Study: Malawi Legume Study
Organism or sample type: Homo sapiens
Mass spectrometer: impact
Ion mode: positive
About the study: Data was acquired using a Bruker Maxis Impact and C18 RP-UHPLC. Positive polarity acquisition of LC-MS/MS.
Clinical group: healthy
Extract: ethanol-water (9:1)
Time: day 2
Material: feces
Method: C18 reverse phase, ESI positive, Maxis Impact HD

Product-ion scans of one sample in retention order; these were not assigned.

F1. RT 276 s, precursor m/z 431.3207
95.0876, 0.26; 115.9992, 0.19; 119.0856, 0.17; 133.1028, 0.18; 134.1106, 0.17; 141.0916, 0.16; 145.0990, 0.42; 149.0902, 0.21; 171.1183, 0.36; 175.1513, 0.17; 200.1583, 0.19; 213.1682, 0.28; 215.1340, 0.20; 225.1647, 0.21; 232.1732, 0.17; 247.0848, 0.22; 251.9261, 0.16; 254.2061, 0.37; 265.9512, 0.20; 269.2268, 0.17; 271.0508, 0.24; 287.2014, 0.23; 302.0434, 0.18; 313.2196, 0.17; 317.2898, 0.21; 319.1319, 0.22; 333.0907, 0.24; 333.1613, 0.19; 335.1120, 0.21; 344.2350, 0.20; 373.2774, 0.20; 377.1987, 0.21; 395.2910, 0.33; 413.2596, 0.35; 413.3101, 1.00; 414.3142, 0.39

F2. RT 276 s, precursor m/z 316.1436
105.0330, 0.12; 149.0599, 1.00; 150.0635, 0.13; 316.1389, 0.05

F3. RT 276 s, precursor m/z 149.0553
90.9798, 0.20; 105.0329, 1.00; 108.0566, 0.29; 116.0570, 0.26; 130.0838, 0.25

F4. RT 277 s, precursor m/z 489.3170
85.0482, 0.09; 86.0984, 0.09; 91.0532, 0.10; 126.0398, 0.13; 130.0638, 0.09; 155.0138, 0.10; 160.9964, 0.10; 165.1300, 0.09; 179.0139, 0.08; 215.0222, 0.14; 215.1597, 0.09; 217.0584, 0.08; 242.1513, 0.10; 267.0390, 0.13; 275.0580, 0.12; 277.1816, 0.09; 282.9292, 0.08; 286.9220, 0.08; 337.8830, 0.08; 355.9941, 0.11; 364.9694, 0.07; 367.2990, 0.07; 383.9870, 0.09; 388.1224, 0.08; 407.0419, 0.16; 409.0503, 0.08; 410.0600, 0.09; 416.1494, 0.08; 427.1493, 0.09; 442.1456, 0.07; 455.0487, 0.08; 456.0104, 0.07; 457.6705, 0.08; 466.2668, 0.09; 473.2549, 0.12; 489.3126, 1.00

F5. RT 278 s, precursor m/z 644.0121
130.0636, 0.06; 142.9412, 0.06; 162.0015, 0.06; 179.0036, 0.06; 210.0201, 0.07; 215.1930, 0.07; 260.8053, 0.07; 262.0124, 0.08; 282.1889, 0.06; 283.0937, 0.06; 293.6984, 0.07; 301.1272, 0.08; 314.2065, 0.08; 315.0071, 0.06; 315.1202, 0.09; 318.0762, 0.11; 321.1473, 0.07; 358.8944, 0.07; 369.1946, 0.07; 374.0267, 0.06; 387.2019, 0.13; 436.9716, 0.08; 455.0660, 0.07; 477.1200, 0.07; 490.1317, 0.08; 507.9304, 0.07; 515.2592, 0.08; 516.1351, 0.07; 538.9581, 0.07; 540.2875, 0.08; 552.1702, 0.07; 556.9796, 0.06; 568.0048, 0.06; 606.0708, 0.08; 623.3063, 0.09; 644.0099, 1.00

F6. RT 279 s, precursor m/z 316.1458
105.0324, 0.10; 124.0766, 0.05; 149.0600, 1.00; 150.0616, 0.10; 178.0547, 0.04; 180.1023, 0.20; 181.1064, 0.05; 240.0548, 0.05; 258.0664, 0.06

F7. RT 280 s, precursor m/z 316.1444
105.0370, 0.16; 124.0789, 0.09; 149.0604, 1.00; 150.0623, 0.08; 180.1020, 0.33; 224.0660, 0.05; 240.0545, 0.10; 242.0665, 0.05; 257.1366, 0.05; 303.1700, 0.11

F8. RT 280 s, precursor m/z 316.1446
105.0330, 0.04; 138.0898, 0.05; 149.0598, 1.00; 150.0625, 0.08; 180.1034, 0.19; 240.0525, 0.15; 266.1816, 0.05; 303.1706, 0.08; 305.1892, 0.05

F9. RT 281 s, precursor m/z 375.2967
122.0895, 0.10; 129.0666, 0.09; 133.1016, 0.12; 135.1156, 0.13; 137.1279, 0.08; 151.1140, 0.08; 159.1177, 0.11; 163.0478, 0.08; 167.1113, 0.12; 171.1264, 0.09; 175.1511, 0.18; 177.1234, 0.09; 183.1142, 0.10; 188.9665, 0.10; 189.1628, 0.10; 190.1659, 0.09; 195.1411, 0.17; 196.0354, 0.09; 201.1688, 0.13; 225.1599, 0.08; 241.1980, 0.09; 245.1499, 0.08; 247.1636, 0.24; 249.1867, 0.09; 254.2010, 0.12; 260.0314, 0.08; 277.1859, 0.12; 301.1546, 0.08; 303.9524, 0.14; 339.2722, 0.12; 355.2670, 0.74; 356.2695, 0.53; 357.2802, 1.00; 358.2855, 0.22; 359.2922, 0.17; 373.2706, 0.30

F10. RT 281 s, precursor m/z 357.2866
105.0746, 0.37; 109.1018, 0.47; 111.0805, 0.33; 131.0523, 0.32; 133.1069, 0.34; 135.1071, 0.30; 135.1226, 0.57; 143.0886, 0.29; 147.0877, 0.32; 159.1128, 0.38; 161.1367, 0.56; 163.0762, 0.73; 171.0024, 0.28; 188.1526, 0.31; 194.9216, 0.35; 203.1443, 0.35; 203.1888, 0.48; 205.0687, 0.30; 211.1471, 0.57; 213.1643, 0.31; 215.1478, 0.37; 223.1664, 0.40; 236.0817, 0.28; 247.1808, 0.33; 248.1795, 0.31; 261.1820, 0.39; 271.2028, 0.46; 285.1171, 0.32; 298.1370, 0.38; 311.9330, 0.29; 320.2141, 0.43; 321.2581, 0.49; 340.2692, 0.36; 340.9090, 0.34; 355.2154, 0.38; 355.2754, 1.00

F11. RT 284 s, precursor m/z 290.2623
84.9614, 0.23; 110.9016, 0.28; 120.0791, 0.14; 134.0555, 0.19; 146.0579, 0.24; 154.9420, 0.11; 155.0908, 0.17; 165.1109, 0.12; 172.9085, 0.13; 194.9856, 0.13; 215.0623, 0.12; 217.1357, 0.20; 220.9335, 0.21; 231.0499, 0.14; 233.0303, 0.17; 242.2487, 1.00; 247.0635, 0.16; 268.0333, 0.14; 270.1280, 0.17; 273.1027, 0.16; 285.0024, 0.14; 288.2913, 0.25

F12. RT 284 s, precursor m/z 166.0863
84.9601, 0.32; 107.0552, 0.21; 120.0795, 0.28; 122.0154, 0.24; 124.0862, 1.00; 125.0927, 0.35; 131.0017, 0.14; 140.9493, 0.21; 143.9958, 0.35; 149.0707, 0.16; 151.0181, 0.31; 162.0152, 0.24

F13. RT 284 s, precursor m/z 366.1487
154.0665, 0.84; 159.1178, 0.73; 180.0967, 0.46; 192.8895, 0.43; 193.0863, 0.73; 200.9193, 0.57; 216.0746, 0.51; 221.0350, 0.76; 223.0659, 0.57; 242.0647, 0.89; 248.0497, 0.54; 258.0309, 0.73; 260.9776, 0.81; 262.2580, 0.70; 273.1303, 0.43; 306.3640, 0.46; 314.0373, 0.81; 316.0957, 0.70; 321.1135, 0.62; 321.1438, 0.46; 328.2652, 0.59; 341.0998, 0.51; 347.1186, 1.00; 351.0941, 0.92

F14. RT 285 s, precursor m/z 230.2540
84.0852, 0.76; 97.9900, 0.68; 106.0662, 0.55; 120.9632, 0.82; 148.9855, 0.74; 167.0476, 0.74; 175.1488, 0.63; 187.0434, 1.00; 188.0262, 0.74; 189.0352, 0.45; 190.0937, 0.92; 198.0189, 0.63; 198.9957, 0.53; 220.0614, 0.68; 224.0395, 0.61

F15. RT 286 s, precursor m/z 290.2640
90.9753, 0.07; 137.0998, 0.11; 143.9924, 0.05; 151.0916, 0.07; 164.1940, 0.06; 166.0841, 0.06; 173.0167, 0.10; 187.0278, 0.05; 201.0459, 0.06; 204.9552, 0.05; 211.0696, 0.06; 220.9301, 0.08; 228.2348, 0.09; 235.0861, 0.07; 238.0025, 0.05; 242.2515, 0.15; 243.2267, 0.04; 243.2551, 0.07; 243.8212, 0.06; 252.0537, 0.14; 272.0620, 0.05; 272.2518, 0.05; 278.1362, 0.08; 290.2673, 1.00

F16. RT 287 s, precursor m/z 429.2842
129.0578, 0.06; 133.0647, 0.05; 134.0662, 0.06; 149.0126, 0.08; 157.1015, 0.08; 159.0108, 0.05; 167.0590, 0.08; 170.9991, 0.06; 181.0376, 0.08; 210.1207, 0.11; 217.1166, 0.10; 246.9250, 0.08; 253.0638, 0.08; 254.8949, 0.10; 286.2346, 0.07; 294.9529, 0.06; 300.0999, 0.14; 331.0786, 0.08; 344.9709, 0.05; 350.8022, 0.07; 358.9486, 0.07; 362.1457, 0.07; 370.8286, 0.05; 372.3198, 0.05; 378.0894, 0.07; 378.7334, 0.10; 383.0155, 0.06; 389.2603, 0.09; 393.1774, 0.05; 401.4698, 0.08; 410.2917, 0.07; 416.0017, 0.08; 420.5153, 0.07; 427.2399, 0.06; 427.2985, 0.13; 429.2865, 1.00

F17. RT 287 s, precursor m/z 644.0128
100.9496, 0.08; 102.9711, 0.10; 115.0394, 0.08; 136.9933, 0.08; 142.9402, 0.10; 163.0225, 0.07; 169.0342, 0.08; 178.8986, 0.12; 182.0317, 0.07; 191.9304, 0.10; 194.0111, 0.08; 199.0294, 0.10; 226.0635, 0.07; 241.0795, 0.08; 247.0100, 0.08; 267.0823, 0.17; 309.0753, 0.08; 329.1750, 0.09; 331.1449, 0.07; 358.9988, 0.09; 362.1585, 0.08; 399.0161, 0.08; 400.9823, 0.10; 427.2432, 0.07; 443.6575, 0.08; 446.0555, 0.08; 457.9984, 0.09; 499.0058, 0.09; 512.0076, 0.09; 550.9267, 0.14; 555.2840, 0.09; 580.8176, 0.10; 601.0208, 0.10; 601.9948, 0.10; 628.7428, 0.07; 644.0062, 1.00

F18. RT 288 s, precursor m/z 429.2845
107.0811, 0.05; 113.0603, 0.06; 115.0766, 0.05; 124.1208, 0.04; 129.0259, 0.06; 145.0964, 0.07; 146.1077, 0.05; 157.0347, 0.07; 159.0068, 0.06; 161.1331, 0.10; 173.1425, 0.10; 178.9213, 0.04; 199.1518, 0.08; 202.0868, 0.06; 210.8135, 0.09; 242.8833, 0.06; 247.1150, 0.04; 274.0435, 0.06; 309.2581, 0.05; 315.1004, 0.05; 315.2763, 0.08; 328.9311, 0.05; 343.0602, 0.05; 343.1679, 0.06; 356.2620, 0.05; 364.8596, 0.04; 365.1891, 0.07; 368.2024, 0.07; 380.8920, 0.07; 390.1948, 0.08; 392.7028, 0.06; 399.0951, 0.07; 405.1120, 0.06; 407.0620, 0.09; 413.2979, 0.14; 429.2851, 1.00

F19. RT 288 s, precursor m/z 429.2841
109.1011, 0.08; 159.0611, 0.08; 171.1255, 0.10; 182.1027, 0.11; 189.0022, 0.08; 197.1355, 0.15; 203.1711, 0.08; 215.1727, 0.08; 221.1519, 0.09; 227.1738, 0.08; 227.1887, 0.10; 229.1954, 0.10; 232.9075, 0.07; 239.1828, 0.16; 239.9273, 0.08; 241.0314, 0.11; 243.0666, 0.08; 250.9900, 0.07; 253.1942, 0.07; 255.2150, 0.12; 257.1954, 0.08; 259.1600, 0.08; 267.1559, 0.09; 278.8896, 0.08; 287.1385, 0.09; 331.1725, 0.07; 367.3018, 0.12; 368.1888, 0.07; 371.9411, 0.10; 379.4352, 0.08; 387.2259, 0.08; 413.3041, 0.82; 414.3061, 0.26; 427.1725, 0.09; 427.2115, 0.08; 429.2831, 1.00

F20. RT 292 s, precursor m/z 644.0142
95.0904, 0.07; 125.0965, 0.08; 149.0589, 0.08; 173.1302, 0.06; 176.0531, 0.06; 177.1588, 0.08; 193.0877, 0.07; 200.9713, 0.11; 209.0367, 0.07; 217.1390, 0.07; 249.9107, 0.07; 254.8292, 0.06; 267.0609, 0.07; 275.1293, 0.08; 283.1134, 0.08; 326.0075, 0.11; 350.2656, 0.11; 373.9595, 0.06; 383.2855, 0.07; 384.1412, 0.10; 391.4348, 0.07; 469.7173, 0.08; 491.9156, 0.08; 494.9366, 0.06; 519.6215, 0.08; 539.3990, 0.08; 550.1641, 0.08; 574.6582, 0.09; 576.0355, 0.06; 582.2410, 0.06; 600.0058, 0.09; 602.9956, 0.07; 604.7603, 0.08; 612.3112, 0.06; 626.0087, 0.07; 644.0120, 1.00

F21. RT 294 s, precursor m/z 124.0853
96.0524, 0.03; 124.0872, 1.00

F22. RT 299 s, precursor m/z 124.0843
123.0435, 0.04; 123.0940, 0.10; 124.0381, 0.11; 124.0661, 0.08; 124.0874, 1.00

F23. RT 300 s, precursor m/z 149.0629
105.0128, 0.04; 105.0338, 0.26; 108.0429, 0.05; 130.0769, 0.05; 131.9243, 0.04; 149.0591, 1.00

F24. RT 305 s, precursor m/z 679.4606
117.9996, 0.06; 139.0604, 0.08; 139.1100, 0.07; 142.0267, 0.06; 149.9452, 0.06; 151.0755, 0.08; 159.0232, 0.09; 177.0051, 0.06; 184.0790, 0.08; 198.1204, 0.07; 240.8763, 0.06; 282.9191, 0.08; 293.7867, 0.07; 325.0872, 0.07; 337.1050, 0.36; 338.1040, 0.06; 365.0948, 0.07; 365.1342, 0.40; 366.1474, 0.07; 372.0574, 0.06; 389.9088, 0.06; 425.0187, 0.06; 428.9963, 0.07; 485.7240, 0.06; 507.1976, 0.07; 523.0255, 0.06; 530.0710, 0.06; 536.5482, 0.11; 539.5167, 0.08; 600.9597, 0.06; 614.8906, 0.06; 631.0032, 0.07; 655.8105, 0.06; 658.0669, 0.06; 676.2054, 0.06; 679.4689, 1.00

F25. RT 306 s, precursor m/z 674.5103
115.0770, 0.12; 117.0962, 0.13; 160.9210, 0.07; 166.0069, 0.08; 175.1321, 0.25; 177.0226, 0.08; 184.0736, 0.10; 227.9440, 0.10; 234.1931, 0.15; 239.1218, 0.10; 303.1564, 0.08; 337.0998, 0.15; 349.2684, 0.08; 352.8715, 0.08; 359.1970, 0.10; 371.1968, 0.09; 396.7271, 0.08; 455.9252, 0.08; 498.2787, 0.10; 500.3189, 0.08; 512.5842, 0.12; 538.5270, 0.19; 545.7844, 0.09; 552.9902, 0.11; 556.9974, 0.08; 557.2108, 0.08; 565.0353, 0.10; 570.7676, 0.08; 571.7357, 0.08; 575.0554, 0.07; 577.2584, 0.10; 602.0069, 0.08; 636.2435, 0.08; 658.4764, 0.07; 661.0945, 0.11; 674.5082, 1.00

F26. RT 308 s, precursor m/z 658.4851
117.0921, 1.00; 118.0961, 0.22; 166.0934, 0.09; 175.1347, 0.45; 176.1395, 0.08; 199.0644, 0.06; 211.0681, 0.07; 224.1607, 0.07; 233.1743, 0.21; 234.1731, 0.10; 258.0237, 0.07; 264.0185, 0.07; 272.0398, 0.07; 276.9270, 0.06; 291.0759, 0.08; 291.2273, 0.26; 317.0625, 0.07; 331.1500, 0.08; 349.2608, 0.15; 350.2717, 0.14; 350.8604, 0.06; 367.2622, 0.06; 396.1062, 0.07; 397.3065, 0.07; 407.2989, 0.14; 409.1039, 0.06; 454.1473, 0.08; 464.2351, 0.06; 476.2208, 0.06; 483.3606, 0.08; 507.8345, 0.06; 532.9830, 0.09; 541.4089, 0.08; 553.2363, 0.08; 594.0153, 0.10; 614.9858, 0.08

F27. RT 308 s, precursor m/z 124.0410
123.0952, 0.17; 123.9653, 0.04; 124.0340, 0.07; 124.0868, 1.00

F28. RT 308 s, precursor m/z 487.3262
79.0551, 0.09; 103.0697, 0.07; 141.0942, 0.07; 161.0022, 0.07; 162.1065, 0.07; 173.0088, 0.05; 182.9943, 0.08; 197.1277, 0.07; 220.9631, 0.05; 235.9684, 0.06; 245.0624, 0.05; 246.0508, 0.08; 254.2454, 0.05; 255.1385, 0.07; 256.1240, 0.04; 271.1503, 0.08; 300.8463, 0.05; 309.1440, 0.06; 309.2074, 0.06; 313.2824, 0.14; 314.2798, 0.05; 321.0927, 0.07; 329.1835, 0.06; 337.0376, 0.08; 339.2367, 0.05; 349.1391, 0.06; 365.9737, 0.06; 396.1495, 0.05; 399.2295, 0.05; 400.2326, 0.07; 409.0641, 0.07; 430.1156, 0.07; 442.1794, 0.05; 442.2072, 0.06; 443.8721, 0.08; 487.3248, 1.00

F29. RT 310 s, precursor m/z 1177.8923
357.2813, 1.00; 358.2848, 0.24; 375.2925, 0.10; 785.5973, 0.31; 786.6001, 0.17; 787.6036, 0.04

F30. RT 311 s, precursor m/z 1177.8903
357.2811, 1.00; 358.2841, 0.23; 375.2924, 0.10; 785.5988, 0.35; 786.6034, 0.21
